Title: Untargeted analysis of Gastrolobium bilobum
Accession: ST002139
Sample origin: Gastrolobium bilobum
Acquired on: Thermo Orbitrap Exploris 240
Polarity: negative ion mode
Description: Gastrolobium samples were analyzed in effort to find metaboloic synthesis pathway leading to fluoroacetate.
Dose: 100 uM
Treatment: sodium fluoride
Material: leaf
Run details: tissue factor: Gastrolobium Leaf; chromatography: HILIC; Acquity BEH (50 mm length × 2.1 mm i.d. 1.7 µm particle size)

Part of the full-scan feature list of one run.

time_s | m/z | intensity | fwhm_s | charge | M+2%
129 | 165.0448 | 5.6e4 | 1 | - | -
129 | 147.0299 | 6.2e5 | 4 | - | -
129 | 376.0556 | 3.2e5 | 3 | - | -
129 | 129.0193 | 2.4e5 | 2 | - | -
129 | 527.1199 | 1.5e5 | 1 | - | -
129 | 230.9711 | 8.2e4 | 3 | - | -
129 | 315.0423 | 4.6e5 | 1 | - | -
129 | 115.0037 | 1.4e5 | 2 | - | -
129 | 483.1180 | 1.4e5 | 1 | - | -
129 | 114.0196 | 1.1e5 | 1 | - | -
129 | 388.0215 | 1.0e5 | 2 | - | -
129 | 180.0594 | 1.0e5 | 1 | - | -
129 | 116.9285 | 9.7e4 | 5 | - | -
129 | 449.0726 | 9.4e4 | 1 | - | -
129 | 397.0703 | 1.6e5 | 1 | - | -
129 | 404.0276 | 1.4e5 | 1 | - | -
129 | 297.0310 | 1.2e5 | 1 | - | -
129 | 301.0557 | 1.1e5 | 1 | - | -
129 | 193.0352 | 8.7e4 | 4 | - | -
129 | 161.0455 | 8.5e4 | 5 | - | -
129 | 100.9336 | 7.5e4 | 3 | - | -
129 | 363.0246 | 3.2e5 | 1 | - | -
129 | 439.1171 | 2.7e5 | 1 | - | -
129 | 473.1621 | 1.2e5 | 1 | - | -
129 | 317.9796 | 9.5e4 | 1 | - | -
129 | 218.0668 | 7.7e4 | 1 | - | -
129 | 517.0602 | 7.4e4 | 1 | - | -
129 | 168.9709 | 6.3e4 | 1 | - | -
129 | 353.0692 | 4.3e5 | 1 | - | -
129 | 227.0547 | 1.2e5 | 3 | - | -
129 | 507.1043 | 1.1e5 | 1 | - | -
129 | 339.9616 | 8.4e4 | 1 | - | -
129 | 345.0916 | 4.9e5 | 1 | - | -
129 | 216.0239 | 1.9e5 | 1 | - | -
129 | 416.0924 | 1.1e5 | 1 | - | -
129 | 228.9866 | 7.9e4 | 1 | - | -
130 | 413.0790 | 8.3e4 | 1 | - | -
130 | 267.0212 | 1.7e5 | 2 | - | -
130 | 365.0726 | 1.0e5 | 3 | - | -
130 | 414.0109 | 7.3e4 | 1 | - | -
130 | 174.0884 | 1.5e5 | 1 | - | -
130 | 255.0549 | 7.6e4 | 1 | - | -
130 | 315.0812 | 4.0e5 | 1 | - | -
130 | 300.0815 | 2.9e5 | 1 | - | -
130 | 360.0913 | 2.6e5 | 1 | - | -
130 | 337.0632 | 2.6e5 | 1 | - | -
130 | 236.0151 | 2.3e5 | 1 | - | -
130 | 129.0193 | 2.1e5 | 1 | - | -
130 | 431.0918 | 1.3e5 | 1 | - | -
130 | 186.9342 | 1.2e5 | 1 | - | -
130 | 102.0560 | 1.2e5 | 1 | - | -
130 | 245.9709 | 1.2e5 | 1 | - | -
130 | 231.0235 | 9.4e4 | 1 | - | -
130 | 175.9418 | 8.5e4 | 4 | - | -
130 | 300.9199 | 7.4e4 | 1 | - | -
130 | 390.0506 | 5.7e4 | 1 | - | -
130 | 233.9362 | 3.6e5 | 4 | - | -
130 | 128.0353 | 3.5e5 | 1 | - | -
130 | 390.8704 | 3.5e5 | 2 | - | -
130 | 214.0332 | 3.1e5 | 1 | - | -
130 | 286.9739 | 1.8e5 | 1 | - | -
130 | 322.0633 | 1.6e5 | 1 | - | -
130 | 326.1093 | 1.2e5 | 1 | - | -
130 | 359.0448 | 1.1e5 | 1 | - | -
130 | 168.0278 | 6.6e4 | 1 | - | -
130 | 99.0088 | 5.8e4 | 4 | - | -
130 | 207.0510 | 5.1e4 | 1 | - | -
131 | 191.0675 | 3.3e5 | 2 | - | -
131 | 249.9423 | 1.6e5 | 2 | - | -
131 | 231.9164 | 1.5e5 | 4 | - | -
131 | 304.0028 | 8.8e4 | 1 | - | -
131 | 180.9814 | 6.9e4 | 1 | - | -
131 | 189.9403 | 6.7e4 | 4 | - | -
131 | 311.1097 | 5.0e5 | 1 | - | -
131 | 299.9191 | 4.7e5 | 2 | - | -
131 | 188.9418 | 2.3e5 | 2 | - | -
131 | 237.0617 | 2.0e5 | 2 | - | -
131 | 68.9958 | 8.8e4 | 1 | - | -
131 | 91.0242 | 5.2e4 | 8 | - | -
131 | 242.0518 | 5.6e5 | 1 | - | -
131 | 293.0490 | 5.2e5 | 1 | - | -
131 | 343.0457 | 1.2e5 | 1 | - | -
131 | 189.0404 | 7.9e4 | 3 | - | -
131 | 347.0595 | 6.8e4 | 3 | - | -
131 | 388.8755 | 6.4e4 | 1 | - | -
131 | 196.0543 | 5.7e4 | 1 | - | -
131 | 408.8811 | 5.6e4 | 2 | - | -
131 | 305.0126 | 1.2e5 | 4 | - | -
131 | 391.8711 | 1.2e5 | 2 | - | -
131 | 547.1877 | 7.8e4 | 1 | - | -
131 | 227.0545 | 8.7e4 | 5 | - | -
131 | 335.0085 | 6.9e4 | 2 | - | -
131 | 112.0153 | 5.4e4 | 1 | - | -
131 | 100.9336 | 5.2e4 | 2 | - | -
131 | 383.0845 | 4.3e5 | 4 | 1 | -
132 | 365.0214 | 5.7e4 | 3 | - | -
132 | 79.0176 | 5.7e4 | 4 | - | -
132 | 461.1514 | 2.6e5 | 1 | - | -
132 | 68.9958 | 9.6e4 | 1 | - | -
132 | 379.0858 | 6.1e4 | 4 | - | -
132 | 93.0079 | 4.8e5 | 6 | - | -
132 | 327.0311 | 2.1e5 | 2 | - | -
132 | 290.9523 | 1.4e5 | 4 | - | -
132 | 277.0371 | 1.3e5 | 2 | - | -
132 | 269.0880 | 7.1e4 | 1 | - | -
132 | 533.1725 | 1.8e5 | 2 | 1 | -
132 | 387.1146 | 2.8e5 | 1 | - | -
132 | 404.1047 | 1.8e5 | 1 | - | -
132 | 377.0857 | 9.6e4 | 1 | - | -
132 | 455.1021 | 8.1e4 | 2 | - | -
132 | 290.9811 | 1.0e5 | 7 | - | -
132 | 155.8741 | 5.6e4 | 2 | - | -
132 | 394.8905 | 5.2e4 | 2 | - | -
133 | 273.9786 | 2.2e5 | 5 | - | -
133 | 401.1302 | 1.6e5 | 1 | - | -
133 | 248.9603 | 1.2e5 | 1 | - | -
133 | 201.1357 | 5.6e4 | 1 | - | -
133 | 547.1882 | 1.7e5 | 1 | - | -
133 | 469.1176 | 8.6e4 | 1 | - | -
133 | 249.0147 | 6.6e4 | 1 | - | -
133 | 420.0135 | 5.2e4 | 2 | - | -
133 | 418.1200 | 9.8e4 | 1 | - | -
133 | 399.9715 | 6.4e4 | 5 | - | -
133 | 160.0377 | 5.1e4 | 2 | - | -
133 | 476.1024 | 1.1e5 | 3 | - | -
133 | 219.0146 | 5.9e4 | 3 | - | -
133 | 331.0478 | 5.5e4 | 2 | - | -
133 | 202.0358 | 1.4e5 | 1 | - | -
133 | 352.0264 | 6.9e4 | 3 | - | -
133 | 429.9688 | 5.3e4 | 3 | - | -
133 | 454.1203 | 4.8e5 | 1 | 1 | -
133 | 525.1210 | 3.7e5 | 1 | - | -
133 | 158.0459 | 1.9e5 | 1 | - | -
133 | 547.1032 | 1.7e5 | 1 | - | -
133 | 361.9820 | 1.3e5 | 1 | - | -
133 | 248.9218 | 1.2e5 | 1 | - | -
133 | 218.0670 | 9.5e4 | 1 | - | -
133 | 356.9796 | 9.2e4 | 1 | - | -
133 | 347.0344 | 8.5e4 | 2 | - | -
133 | 325.0528 | 8.3e4 | 1 | - | -
133 | 306.0525 | 8.0e4 | 1 | - | -
133 | 398.0316 | 7.7e4 | 2 | - | -
133 | 189.9405 | 6.1e4 | 1 | - | -
133 | 175.9417 | 5.8e4 | 1 | - | -
133 | 360.0338 | 5.2e4 | 1 | - | -
134 | 330.0444 | 5.6e5 | 2 | - | -
134 | 355.0460 | 1.4e5 | 1 | - | -
134 | 185.9474 | 1.1e5 | 1 | - | -
134 | 339.8384 | 6.8e4 | 2 | - | -
134 | 267.9529 | 6.4e4 | 2 | - | -
134 | 317.0549 | 4.6e5 | 1 | - | -
134 | 243.0181 | 4.5e5 | 1 | - | -
134 | 234.8323 | 6.5e4 | 1 | - | -
134 | 292.0057 | 6.1e4 | 2 | - | -
134 | 144.9234 | 6.0e4 | 4 | - | -
134 | 408.8806 | 5.4e4 | 2 | - | -
134 | 254.0154 | 1.8e5 | 3 | - | -
134 | 288.9546 | 1.7e5 | 5 | - | -
134 | 535.1878 | 1.6e5 | 2 | 1 | -
134 | 406.1205 | 1.5e5 | 1 | - | -
134 | 343.1244 | 6.5e4 | 1 | - | -
134 | 457.1170 | 6.4e4 | 1 | - | -
134 | 389.1302 | 1.4e5 | 1 | - | -
134 | 379.1013 | 1.1e5 | 1 | - | -
134 | 191.0673 | 1.1e5 | 1 | - | -
134 | 367.9066 | 7.8e4 | 3 | - | -
134 | 395.0183 | 6.2e4 | 4 | - | -
135 | 327.0310 | 2.5e5 | 3 | - | -
135 | 248.9604 | 1.5e5 | 3 | - | -
135 | 344.9790 | 8.0e4 | 2 | - | -
135 | 328.9038 | 7.6e4 | 2 | - | -
135 | 326.9034 | 1.1e5 | 3 | - | -
135 | 249.0148 | 8.4e4 | 3 | - | -
135 | 335.0597 | 2.6e5 | 1 | 1 | -
135 | 306.0766 | 1.8e5 | 1 | - | -
135 | 403.0468 | 1.0e5 | 1 | - | -
135 | 180.9731 | 8.6e4 | 3 | - | -
135 | 481.1175 | 5.8e4 | 1 | - | -
135 | 459.1351 | 5.0e4 | 1 | - | -
135 | 68.9958 | 9.7e4 | 1 | - | -
135 | 366.9969 | 6.7e4 | 1 | - | -
135 | 328.0587 | 5.1e4 | 1 | - | -
135 | 240.8707 | 5.0e4 | 2 | - | -
135 | 404.1047 | 1.5e5 | 1 | - | -
135 | 533.1726 | 7.7e4 | 1 | - | -
135 | 387.1147 | 2.1e5 | 1 | - | -
135 | 377.0855 | 9.6e4 | 1 | - | -
135 | 193.0353 | 6.3e4 | 4 | - | -
135 | 358.9684 | 5.9e4 | 2 | - | -
136 | 182.9992 | 7.7e4 | 1 | - | -
136 | 318.9798 | 7.6e4 | 3 | - | -
136 | 418.1205 | 1.5e5 | 1 | - | -
136 | 187.1201 | 1.5e5 | 1 | - | -
136 | 197.9632 | 1.5e5 | 3 | - | -
136 | 168.9894 | 5.6e4 | 3 | - | -
136 | 146.9660 | 4.1e5 | 3 | - | -
136 | 401.1301 | 2.1e5 | 1 | - | -
136 | 547.1879 | 1.4e5 | 1 | - | -
136 | 129.9758 | 1.0e5 | 3 | - | -
136 | 469.1174 | 8.7e4 | 1 | - | -
136 | 316.9479 | 7.3e4 | 3 | - | -
136 | 260.9163 | 7.1e4 | 3 | - | -
136 | 391.1015 | 6.6e4 | 1 | - | -
136 | 180.8998 | 5.4e4 | 3 | - | -
136 | 355.1246 | 4.9e4 | 1 | - | -
136 | 258.9159 | 1.2e5 | 4 | - | -
136 | 170.8709 | 6.4e4 | 2 | - | -
136 | 93.0206 | 1.3e5 | 1 | - | -
136 | 68.9958 | 8.5e4 | 1 | - | -
136 | 394.8905 | 8.4e4 | 3 | - | -
136 | 164.0717 | 5.3e4 | 1 | - | -
137 | 96.9695 | 3.0e5 | 1 | - | -
137 | 226.9965 | 1.5e5 | 5 | - | -
137 | 248.9219 | 1.4e5 | 3 | - | -
137 | 311.0152 | 7.7e4 | 4 | - | -
137 | 305.0491 | 6.2e5 | 3 | 1 | -
137 | 227.0329 | 8.0e4 | 2 | - | -
137 | 305.8851 | 7.3e4 | 2 | - | -
137 | 355.0460 | 2.0e5 | 2 | - | -
137 | 324.0937 | 1.1e5 | 1 | - | -
137 | 284.9159 | 9.3e4 | 2 | - | -
137 | 233.1506 | 8.6e4 | 1 | - | -
137 | 200.0176 | 6.6e4 | 2 | - | -
137 | 111.0087 | 5.8e4 | 1 | - | -
137 | 132.0303 | 5.7e5 | 2 | - | -
137 | 331.9842 | 5.4e5 | 1 | - | -
137 | 390.8704 | 3.7e5 | 2 | - | -
137 | 147.0299 | 2.1e5 | 2 | - | -
137 | 207.0146 | 9.9e4 | 1 | - | -
137 | 189.9403 | 7.3e4 | 2 | - | -
137 | 203.9367 | 7.1e4 | 2 | - | -
137 | 408.8809 | 7.1e4 | 2 | - | -
137 | 273.9423 | 6.0e4 | 1 | - | -
137 | 362.8754 | 3.4e5 | 4 | 1 | -
137 | 176.9360 | 2.5e5 | 1 | - | -
137 | 164.9571 | 2.0e5 | 4 | - | -
137 | 188.9416 | 1.9e5 | 2 | - | -
137 | 237.8976 | 1.5e5 | 2 | - | -
137 | 230.0071 | 1.4e5 | 1 | - | -
137 | 412.8823 | 1.3e5 | 1 | - | -
137 | 249.9423 | 1.2e5 | 2 | - | -
137 | 336.8875 | 1.2e5 | 2 | - | -
137 | 357.1039 | 1.2e5 | 1 | - | -
137 | 251.9892 | 1.1e5 | 2 | - | -
137 | 129.0193 | 8.9e4 | 3 | - | -
137 | 157.9314 | 8.1e4 | 1 | - | -
137 | 267.9528 | 7.9e4 | 2 | - | -
137 | 227.9368 | 7.5e4 | 1 | - | -
137 | 115.0037 | 6.7e4 | 2 | - | -
137 | 141.9364 | 5.7e4 | 2 | - | -
137 | 209.0303 | 5.3e4 | 2 | - | -
137 | 198.9178 | 4.9e4 | 2 | - | -
138 | 233.9298 | 4.8e5 | 2 | - | -
138 | 136.8631 | 4.1e5 | 4 | - | -
138 | 168.9812 | 3.3e5 | 1 | - | -
138 | 325.0779 | 3.1e5 | 1 | 1 | -
138 | 314.9054 | 2.8e5 | 2 | - | -
138 | 216.9284 | 2.4e5 | 2 | - | -
138 | 292.9235 | 2.2e5 | 1 | - | -
138 | 230.9913 | 1.7e5 | 1 | - | -
138 | 142.9751 | 9.6e4 | 2 | - | -
138 | 138.8602 | 8.6e4 | 3 | - | -
138 | 227.0550 | 8.1e4 | 4 | - | -
138 | 434.8643 | 7.8e4 | 1 | - | -
138 | 159.9652 | 7.5e4 | 1 | - | -
138 | 263.0175 | 6.5e4 | 1 | - | -
138 | 260.9593 | 6.4e4 | 1 | - | -
138 | 444.8196 | 5.5e4 | 1 | - | -
138 | 210.9626 | 1.8e5 | 1 | - | -
138 | 173.0092 | 1.0e5 | 2 | - | -
138 | 391.8713 | 9.2e4 | 2 | - | -
138 | 317.0102 | 8.6e4 | 1 | - | -
138 | 143.9520 | 7.4e4 | 2 | - | -
138 | 200.9862 | 5.7e4 | 1 | - | -
138 | 332.9858 | 1.0e5 | 2 | - | -
138 | 185.9474 | 9.7e4 | 3 | - | -
138 | 175.9418 | 8.0e4 | 1 | - | -
138 | 346.8428 | 5.7e4 | 1 | - | -
138 | 196.8945 | 1.6e5 | 3 | - | -
138 | 196.9761 | 1.0e5 | 1 | - | -
138 | 218.9653 | 9.7e4 | 4 | - | -
138 | 186.9342 | 8.8e4 | 3 | - | -
138 | 316.8535 | 8.4e4 | 2 | - | -
138 | 230.9128 | 7.2e4 | 2 | - | -
138 | 230.9407 | 6.2e4 | 2 | - | -
138 | 224.8037 | 5.4e4 | 4 | - | -
138 | 68.9959 | 9.2e4 | 2 | - | -
138 | 294.8714 | 9.0e4 | 2 | - | -
138 | 155.8742 | 6.3e4 | 4 | - | -
139 | 332.8695 | 6.9e4 | 2 | - | -
139 | 159.8868 | 6.5e4 | 2 | - | -
139 | 264.8819 | 9.3e4 | 2 | - | -
139 | 182.9773 | 8.2e4 | 3 | - | -
139 | 266.8823 | 5.2e4 | 4 | - | -
139 | 296.9815 | 3.1e5 | 9 | 1 | -
139 | 182.9772 | 9.0e4 | 1 | - | -
139 | 82.9719 | 7.0e4 | 4 | - | -
139 | 326.9034 | 5.6e4 | 3 | - | -
139 | 333.0593 | 5.5e4 | 1 | - | -
139 | 198.8948 | 5.5e4 | 3 | - | -
139 | 305.0126 | 5.2e4 | 1 | - | -
140 | 68.9959 | 8.9e4 | 3 | - | -
140 | 346.9783 | 7.6e4 | 4 | - | -
140 | 242.8998 | 5.5e4 | 3 | - | -
140 | 146.9660 | 2.3e5 | 2 | - | -
140 | 258.9159 | 1.4e5 | 2 | - | -
140 | 197.9632 | 7.3e4 | 1 | - | -
140 | 180.8996 | 5.5e4 | 1 | - | -
140 | 203.0198 | 6.2e4 | 2 | - | -
140 | 89.0244 | 4.5e5 | 2 | - | -
140 | 276.0337 | 4.2e5 | 3 | - | -
140 | 405.1015 | 1.3e5 | 2 | 1 | -
140 | 191.0669 | 1.2e5 | 2 | - | -
140 | 293.0634 | 8.9e4 | 1 | - | -
141 | 154.0622 | 2.3e5 | 2 | - | -
141 | 271.0815 | 1.4e5 | 1 | - | -
141 | 163.0612 | 8.1e4 | 2 | - | -
141 | 219.0146 | 8.1e4 | 2 | - | -
141 | 179.0561 | 6.1e5 | 1 | 1 | -
141 | 241.0919 | 4.8e5 | 1 | - | -
141 | 131.0826 | 4.1e5 | 1 | - | -
141 | 149.0456 | 2.8e5 | 1 | - | -
141 | 393.2218 | 1.9e5 | 1 | - | -
141 | 567.3332 | 1.1e5 | 1 | - | -
141 | 387.1147 | 6.5e4 | 1 | - | -
141 | 415.2038 | 5.9e4 | 1 | - | -
141 | 445.1931 | 5.1e4 | 1 | - | -
141 | 209.0667 | 4.0e5 | 1 | - | -
141 | 347.2161 | 2.6e5 | 1 | - | -
141 | 309.0794 | 1.2e5 | 1 | - | -
141 | 219.1099 | 1.1e5 | 1 | - | -
141 | 365.1680 | 1.1e5 | 1 | - | -
141 | 182.9992 | 9.6e4 | 2 | - | -
141 | 174.1016 | 8.5e4 | 1 | - | -
141 | 447.1408 | 7.4e4 | 1 | - | -
141 | 99.0088 | 6.5e4 | 2 | - | -
141 | 237.0253 | 5.7e4 | 1 | - | -
141 | 319.0347 | 1.7e5 | 1 | - | -
141 | 369.1980 | 1.2e5 | 1 | - | -
141 | 449.1413 | 8.1e4 | 1 | - | -
141 | 273.0293 | 7.4e4 | 1 | - | -
141 | 275.0296 | 7.2e4 | 2 | - | -
141 | 387.0221 | 6.0e4 | 2 | - | -
141 | 389.0226 | 5.7e4 | 2 | - | -
141 | 277.0371 | 5.5e4 | 1 | - | -
141 | 327.0310 | 6.4e4 | 2 | - | -
141 | 207.0509 | 5.0e4 | 2 | - | -
141 | 321.0351 | 1.1e5 | 2 | - | -
141 | 323.0306 | 5.9e4 | 1 | - | -
141 | 129.9758 | 9.4e4 | 1 | - | -
141 | 100.9043 | 5.1e4 | 1 | - | -
142 | 146.9660 | 1.4e5 | 1 | - | -
142 | 240.8708 | 5.4e4 | 6 | - | -
142 | 198.8948 | 5.2e4 | 3 | - | -
142 | 100.9050 | 7.1e4 | 2 | - | -
142 | 163.9136 | 6.4e4 | 2 | - | -
142 | 209.9190 | 1.8e5 | 2 | - | -
142 | 196.9219 | 1.0e5 | 1 | - | -
142 | 292.9814 | 8.4e4 | 2 | - | -
142 | 359.8452 | 8.0e4 | 1 | - | -
142 | 239.9031 | 7.7e4 | 2 | - | -
142 | 410.8424 | 7.5e4 | 2 | - | -
142 | 492.7821 | 6.8e4 | 1 | - | -
142 | 150.9164 | 6.2e4 | 2 | - | -
142 | 173.9262 | 5.2e4 | 3 | - | -
142 | 93.0079 | 4.4e5 | 2 | - | -
142 | 148.9188 | 4.2e5 | 2 | - | -
142 | 235.9261 | 3.1e5 | 2 | - | -
142 | 148.9390 | 2.6e5 | 2 | - | -
142 | 102.9335 | 2.2e5 | 1 | - | -
142 | 344.8510 | 1.7e5 | 1 | - | -
142 | 260.9163 | 1.5e5 | 4 | - | -
142 | 490.7852 | 1.2e5 | 1 | - | -
142 | 488.7889 | 1.2e5 | 1 | - | -
142 | 130.9397 | 1.1e5 | 2 | - | -
142 | 335.8912 | 9.0e4 | 2 | - | -
142 | 104.9290 | 8.8e4 | 1 | - | -
142 | 211.9145 | 8.6e4 | 2 | - | -
142 | 357.8496 | 8.3e4 | 1 | - | -
142 | 162.8935 | 7.5e4 | 4 | - | -
142 | 351.8675 | 5.8e4 | 2 | - | -
142 | 338.8591 | 3.5e5 | 2 | 1 | -
142 | 285.9085 | 1.4e5 | 2 | - | -
142 | 150.9345 | 1.1e5 | 1 | - | -
142 | 408.8466 | 9.9e4 | 2 | - | -
142 | 262.9117 | 7.5e4 | 3 | - | -
142 | 390.8400 | 5.8e4 | 2 | - | -
142 | 330.8292 | 5.6e4 | 1 | - | -
142 | 311.1688 | 5.0e4 | 3 | - | -
143 | 190.8884 | 8.7e4 | 3 | - | -
143 | 225.8974 | 6.3e4 | 2 | - | -
143 | 234.8323 | 5.0e4 | 8 | - | -
143 | 406.8465 | 7.5e4 | 2 | - | -
143 | 328.8303 | 6.0e4 | 1 | - | -
143 | 486.7895 | 7.0e4 | 2 | - | -
143 | 388.8416 | 6.9e4 | 3 | - | -
143 | 193.9268 | 5.8e4 | 1 | - | -
143 | 142.8966 | 8.1e4 | 7 | - | -
143 | 204.0855 | 6.1e4 | 3 | - | -
143 | 474.8342 | 5.9e4 | 3 | - | -
